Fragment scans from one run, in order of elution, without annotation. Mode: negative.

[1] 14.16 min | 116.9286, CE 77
major, above 20% of base peak at m/z 116.9287, 99.9259.
minor, below 20% at m/z 73.0296.

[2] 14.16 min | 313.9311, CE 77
major, above 20% of base peak at m/z 61.9886.
minor, below 20% at m/z 209.1675, 79.4705.

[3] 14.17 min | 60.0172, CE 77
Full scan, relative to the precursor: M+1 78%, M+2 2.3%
major, above 20% of base peak at m/z 60.0173.

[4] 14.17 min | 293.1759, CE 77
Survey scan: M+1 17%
major, above 20% of base peak at m/z 236.1060, 221.1549, 220.1474.
minor, below 20% at m/z 134.8577.

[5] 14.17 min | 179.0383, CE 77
major, above 20% of base peak at m/z 136.0999.
minor, below 20% at m/z 94.9409, 94.8577, 61.0833.

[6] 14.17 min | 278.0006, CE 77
major, above 20% of base peak at m/z 139.6159, 135.1966.

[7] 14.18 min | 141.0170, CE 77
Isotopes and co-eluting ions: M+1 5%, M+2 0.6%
major, above 20% of base peak at m/z 59.0139.

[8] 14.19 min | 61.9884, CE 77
major, above 20% of base peak at m/z 61.9885.
minor, below 20% at m/z 45.9935.

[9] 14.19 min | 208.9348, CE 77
major, above 20% of base peak at m/z 107.7760, 96.7990, 95.2175, 91.2519, 75.2767.

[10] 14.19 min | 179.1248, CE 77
major, above 20% of base peak at m/z 136.0996.
minor, below 20% at m/z 179.1248, 42.0180.

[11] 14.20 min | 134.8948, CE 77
major, above 20% of base peak at m/z 134.8948.
minor, below 20% at m/z 115.1483, 99.9261, 66.9821.

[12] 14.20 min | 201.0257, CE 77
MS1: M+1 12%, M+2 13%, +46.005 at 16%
major, above 20% of base peak at m/z 59.0139.
minor, below 20% at m/z 119.7382, 113.0208, 69.6610.

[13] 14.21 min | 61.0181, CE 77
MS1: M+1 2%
major, above 20% of base peak at m/z 61.0182.

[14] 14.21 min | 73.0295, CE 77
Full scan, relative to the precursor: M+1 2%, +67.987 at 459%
major, above 20% of base peak at m/z 73.0296.
minor, below 20% at m/z 69.5198.

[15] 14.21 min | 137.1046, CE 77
major, above 20% of base peak at m/z 137.1048, 99.9259.
minor, below 20% at m/z 119.0174, 117.0572, 94.9806.

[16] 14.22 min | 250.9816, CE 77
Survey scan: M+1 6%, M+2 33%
major, above 20% of base peak at m/z 106.7311.

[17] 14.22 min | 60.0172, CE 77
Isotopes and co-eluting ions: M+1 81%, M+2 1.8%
major, above 20% of base peak at m/z 60.0173.

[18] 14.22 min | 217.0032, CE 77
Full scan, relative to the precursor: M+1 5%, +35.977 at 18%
major, above 20% of base peak at m/z 174.9928, 59.0139.
minor, below 20% at m/z 120.1597, 94.8607.

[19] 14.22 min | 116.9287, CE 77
major, above 20% of base peak at m/z 116.9287, 99.9260.
minor, below 20% at m/z 82.9733, 73.0295, 42.0253.

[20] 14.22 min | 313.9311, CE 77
major, above 20% of base peak at m/z 125.0611, 71.2134, 61.9885.

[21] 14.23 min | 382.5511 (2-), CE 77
major, above 20% of base peak at m/z 529.6508, 490.6038, 294.4480, 208.6887, 189.0856, 182.9430, 166.2767, 134.0475, 103.4270.

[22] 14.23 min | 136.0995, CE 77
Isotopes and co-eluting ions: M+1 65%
major, above 20% of base peak at m/z 136.0995.
minor, below 20% at m/z 42.1505.

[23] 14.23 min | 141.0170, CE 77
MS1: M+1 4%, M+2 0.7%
major, above 20% of base peak at m/z 59.0139.

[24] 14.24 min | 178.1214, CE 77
major, above 20% of base peak at m/z 136.0999, 135.0964.
minor, below 20% at m/z 178.1209, 55.1884, 47.2590.

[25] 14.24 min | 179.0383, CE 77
major, above 20% of base peak at m/z 136.0996.
minor, below 20% at m/z 42.0179.

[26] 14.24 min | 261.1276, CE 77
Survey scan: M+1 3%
major, above 20% of base peak at m/z 179.1250, 136.0998.
minor, below 20% at m/z 154.8474, 87.2241, 80.8422.

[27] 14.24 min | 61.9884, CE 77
major, above 20% of base peak at m/z 61.9884.
minor, below 20% at m/z 45.9935.

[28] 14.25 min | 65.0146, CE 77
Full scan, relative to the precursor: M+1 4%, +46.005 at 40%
major, above 20% of base peak at m/z 65.0146.
minor, below 20% at m/z 64.0069.

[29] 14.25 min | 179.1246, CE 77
major, above 20% of base peak at m/z 136.0995.
minor, below 20% at m/z 179.1247, 162.0982, 42.0179.

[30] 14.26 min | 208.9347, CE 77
major, above 20% of base peak at m/z 198.4986, 120.2720, 76.4268, 76.1160, 68.6789, 60.6730.

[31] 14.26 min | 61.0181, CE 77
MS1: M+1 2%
major, above 20% of base peak at m/z 61.0181.
minor, below 20% at m/z 60.9933.

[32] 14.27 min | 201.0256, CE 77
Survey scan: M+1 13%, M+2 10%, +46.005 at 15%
major, above 20% of base peak at m/z 59.0139.
minor, below 20% at m/z 157.0366, 124.2476, 96.7889, 58.1357.

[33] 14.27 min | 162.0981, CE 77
major, above 20% of base peak at m/z 162.0984, 119.6391, 67.8584, 48.7613, 42.0179.
minor, below 20% at m/z 95.8518, 94.0179, 79.1811, 76.4065, 69.6338, 48.7338.

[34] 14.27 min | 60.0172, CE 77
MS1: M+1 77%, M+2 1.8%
major, above 20% of base peak at m/z 60.0173.

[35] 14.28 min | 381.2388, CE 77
major, above 20% of base peak at m/z 179.1254, 136.0998.
minor, below 20% at m/z 112.5243.

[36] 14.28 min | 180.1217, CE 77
major, above 20% of base peak at m/z 137.0960, 136.0997, 81.0147, 47.0754.

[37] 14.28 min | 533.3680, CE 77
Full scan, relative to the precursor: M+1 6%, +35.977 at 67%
major, above 20% of base peak at m/z 321.2199, 192.8994, 179.1247, 173.1051, 144.1608, 136.0997, 131.0827.

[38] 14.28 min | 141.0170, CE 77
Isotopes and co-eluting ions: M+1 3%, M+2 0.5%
major, above 20% of base peak at m/z 59.0139.

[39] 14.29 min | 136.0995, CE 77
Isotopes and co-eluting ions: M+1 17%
major, above 20% of base peak at m/z 136.0996.
minor, below 20% at m/z 91.0503, 87.4451, 71.9754, 68.3504, 58.3384, 57.2105, 56.2920.

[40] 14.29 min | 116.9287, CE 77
major, above 20% of base peak at m/z 116.9288, 99.9260, 73.0296.
minor, below 20% at m/z 73.8889.

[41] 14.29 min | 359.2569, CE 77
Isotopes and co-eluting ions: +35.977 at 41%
major, above 20% of base peak at m/z 296.0067, 203.1506, 179.1251, 148.9652, 136.0993.

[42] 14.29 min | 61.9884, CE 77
major, above 20% of base peak at m/z 61.9884.
minor, below 20% at m/z 45.9935.

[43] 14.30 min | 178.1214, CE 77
major, above 20% of base peak at m/z 136.0994, 135.0963.
minor, below 20% at m/z 158.0313, 42.0179.

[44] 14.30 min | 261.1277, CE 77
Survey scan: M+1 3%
major, above 20% of base peak at m/z 179.1253, 136.0995.
minor, below 20% at m/z 96.9697, 75.9460.

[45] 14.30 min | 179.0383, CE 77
major, above 20% of base peak at m/z 136.0996.
minor, below 20% at m/z 42.0179.

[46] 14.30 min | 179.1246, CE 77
major, above 20% of base peak at m/z 136.0996.
minor, below 20% at m/z 179.1249, 162.0984, 42.0179.

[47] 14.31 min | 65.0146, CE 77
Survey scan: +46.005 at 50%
major, above 20% of base peak at m/z 65.0146.
minor, below 20% at m/z 44.6869.

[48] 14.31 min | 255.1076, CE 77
major, above 20% of base peak at m/z 173.1049, 131.0822.
minor, below 20% at m/z 239.1032, 116.0961.

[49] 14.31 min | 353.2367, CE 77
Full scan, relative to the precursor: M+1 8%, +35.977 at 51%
major, above 20% of base peak at m/z 250.5419, 136.1001, 133.8915, 131.0836, 98.7939, 76.5082, 58.3327.

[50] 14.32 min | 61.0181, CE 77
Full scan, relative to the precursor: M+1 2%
major, above 20% of base peak at m/z 61.0181.
minor, below 20% at m/z 60.9933.

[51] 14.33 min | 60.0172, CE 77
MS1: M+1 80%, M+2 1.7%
major, above 20% of base peak at m/z 60.0173.

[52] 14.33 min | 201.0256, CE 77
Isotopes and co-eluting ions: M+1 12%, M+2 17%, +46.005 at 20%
major, above 20% of base peak at m/z 59.0139.
minor, below 20% at m/z 157.0369, 86.0317, 58.0581.

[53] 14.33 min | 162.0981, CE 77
major, above 20% of base peak at m/z 42.0180.
minor, below 20% at m/z 142.9965, 44.0435.

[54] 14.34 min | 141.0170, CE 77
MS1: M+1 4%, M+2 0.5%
major, above 20% of base peak at m/z 59.0139.

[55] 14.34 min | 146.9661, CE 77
major, above 20% of base peak at m/z 61.9884.
minor, below 20% at m/z 87.0091, 45.9937.

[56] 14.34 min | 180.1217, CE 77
major, above 20% of base peak at m/z 143.0864, 137.0964, 136.0998, 115.9180.

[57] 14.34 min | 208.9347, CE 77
major, above 20% of base peak at m/z 124.0899, 79.9643, 64.5874.

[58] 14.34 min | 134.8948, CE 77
major, above 20% of base peak at m/z 134.8949.
minor, below 20% at m/z 117.0073, 99.9256, 65.0635.

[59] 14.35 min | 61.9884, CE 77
major, above 20% of base peak at m/z 61.9884.
minor, below 20% at m/z 45.9935.

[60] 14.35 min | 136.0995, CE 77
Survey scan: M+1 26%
major, above 20% of base peak at m/z 136.0995.
minor, below 20% at m/z 96.3419, 92.6649, 81.2859, 57.7540, 45.5028.

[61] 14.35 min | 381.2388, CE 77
major, above 20% of base peak at m/z 179.1248, 136.0992.
minor, below 20% at m/z 192.1495, 182.8859, 141.1827.

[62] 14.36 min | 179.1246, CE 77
major, above 20% of base peak at m/z 136.0995.
minor, below 20% at m/z 179.1246, 162.0982, 42.0179.

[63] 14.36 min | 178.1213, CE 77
major, above 20% of base peak at m/z 136.0999, 135.0965.
minor, below 20% at m/z 132.4066, 107.4356.

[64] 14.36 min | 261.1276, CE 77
major, above 20% of base peak at m/z 179.1251, 136.0996.
minor, below 20% at m/z 162.0981, 159.9814.

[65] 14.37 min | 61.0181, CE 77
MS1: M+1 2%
major, above 20% of base peak at m/z 61.0181.
minor, below 20% at m/z 60.9935.

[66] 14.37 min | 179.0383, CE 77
major, above 20% of base peak at m/z 136.0995.
minor, below 20% at m/z 42.0179.

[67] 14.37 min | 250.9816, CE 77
major, above 20% of base peak at m/z 210.8874, 139.6495, 129.1016, 85.5111, 61.4842, 57.1229.

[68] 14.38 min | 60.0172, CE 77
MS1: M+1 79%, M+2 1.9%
major, above 20% of base peak at m/z 60.0173.

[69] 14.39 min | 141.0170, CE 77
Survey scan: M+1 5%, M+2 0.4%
major, above 20% of base peak at m/z 59.0139.

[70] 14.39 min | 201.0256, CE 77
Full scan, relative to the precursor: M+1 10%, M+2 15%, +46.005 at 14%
major, above 20% of base peak at m/z 59.0139.
minor, below 20% at m/z 169.4382, 168.4516, 102.3583, 73.1371, 46.5278.

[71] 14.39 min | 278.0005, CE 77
major, above 20% of base peak at m/z 257.6432, 221.0608, 184.5732, 145.9998, 105.9319.

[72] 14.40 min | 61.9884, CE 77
major, above 20% of base peak at m/z 61.9885.
minor, below 20% at m/z 45.9935.

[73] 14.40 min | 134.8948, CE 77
major, above 20% of base peak at m/z 134.8948.
minor, below 20% at m/z 99.9258, 43.0604.

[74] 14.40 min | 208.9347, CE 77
major, above 20% of base peak at m/z 184.5703, 162.4554, 161.4016, 64.1418, 52.7321, 47.5553, 47.4943.

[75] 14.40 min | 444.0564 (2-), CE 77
major, above 20% of base peak at m/z 364.2444, 339.8409, 278.0121, 198.0659, 141.4816, 100.7798, 93.6911.

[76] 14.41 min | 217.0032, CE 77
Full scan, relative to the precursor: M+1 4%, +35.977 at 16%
major, above 20% of base peak at m/z 174.9920, 59.0139.
minor, below 20% at m/z 196.5418, 194.4189.

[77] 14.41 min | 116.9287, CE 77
major, above 20% of base peak at m/z 116.9287, 99.9258, 73.0297.

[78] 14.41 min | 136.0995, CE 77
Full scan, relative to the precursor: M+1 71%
major, above 20% of base peak at m/z 136.0997.
minor, below 20% at m/z 100.9268, 44.9163.

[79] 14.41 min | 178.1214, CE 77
major, above 20% of base peak at m/z 136.1005, 135.0963.
minor, below 20% at m/z 73.9875, 56.9613.

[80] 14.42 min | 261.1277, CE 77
major, above 20% of base peak at m/z 179.1255, 136.0994.
minor, below 20% at m/z 226.9752, 119.0164, 52.9497.

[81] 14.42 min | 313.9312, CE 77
major, above 20% of base peak at m/z 175.0645, 170.4560, 73.2399, 61.9886.
minor, below 20% at m/z 81.4540.

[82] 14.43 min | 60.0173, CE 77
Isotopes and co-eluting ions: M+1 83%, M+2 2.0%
major, above 20% of base peak at m/z 60.0173.
minor, below 20% at m/z 59.0141.

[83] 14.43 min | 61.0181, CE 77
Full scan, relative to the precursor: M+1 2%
major, above 20% of base peak at m/z 61.0182.
minor, below 20% at m/z 60.9930.

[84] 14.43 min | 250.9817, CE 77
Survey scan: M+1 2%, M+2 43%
major, above 20% of base peak at m/z 229.3411, 196.9030, 107.4442, 97.1457, 94.5357, 71.9387, 71.4106.

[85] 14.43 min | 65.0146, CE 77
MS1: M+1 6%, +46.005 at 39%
major, above 20% of base peak at m/z 65.0146.
minor, below 20% at m/z 49.5768.

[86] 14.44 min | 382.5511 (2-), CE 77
major, above 20% of base peak at m/z 414.2100, 149.4163, 147.6457, 143.8214, 134.0485, 111.8605, 101.6314, 87.0376, 86.0623.

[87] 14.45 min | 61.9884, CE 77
major, above 20% of base peak at m/z 61.9885.
minor, below 20% at m/z 45.9935.

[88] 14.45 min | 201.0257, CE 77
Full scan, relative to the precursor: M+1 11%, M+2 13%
major, above 20% of base peak at m/z 59.0139.
minor, below 20% at m/z 120.2539, 58.2209, 53.7045, 51.6189.

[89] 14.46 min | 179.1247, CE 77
major, above 20% of base peak at m/z 136.0996.
minor, below 20% at m/z 179.1248, 162.0984, 42.0180.

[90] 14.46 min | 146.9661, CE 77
major, above 20% of base peak at m/z 61.9885.
minor, below 20% at m/z 45.9935.

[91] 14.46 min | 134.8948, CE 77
major, above 20% of base peak at m/z 134.8949.
minor, below 20% at m/z 131.9934, 99.9260.

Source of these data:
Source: Escherichia coli
Mass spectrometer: Thermo Orbitrap Exploris 240
Preparation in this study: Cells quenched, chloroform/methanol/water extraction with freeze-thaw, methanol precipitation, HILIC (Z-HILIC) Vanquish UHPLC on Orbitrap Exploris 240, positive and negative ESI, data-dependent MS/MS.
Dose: 4x MIC
Material: bacterial cell pellet
Strain: clinical isolate
Time: 4 h
Data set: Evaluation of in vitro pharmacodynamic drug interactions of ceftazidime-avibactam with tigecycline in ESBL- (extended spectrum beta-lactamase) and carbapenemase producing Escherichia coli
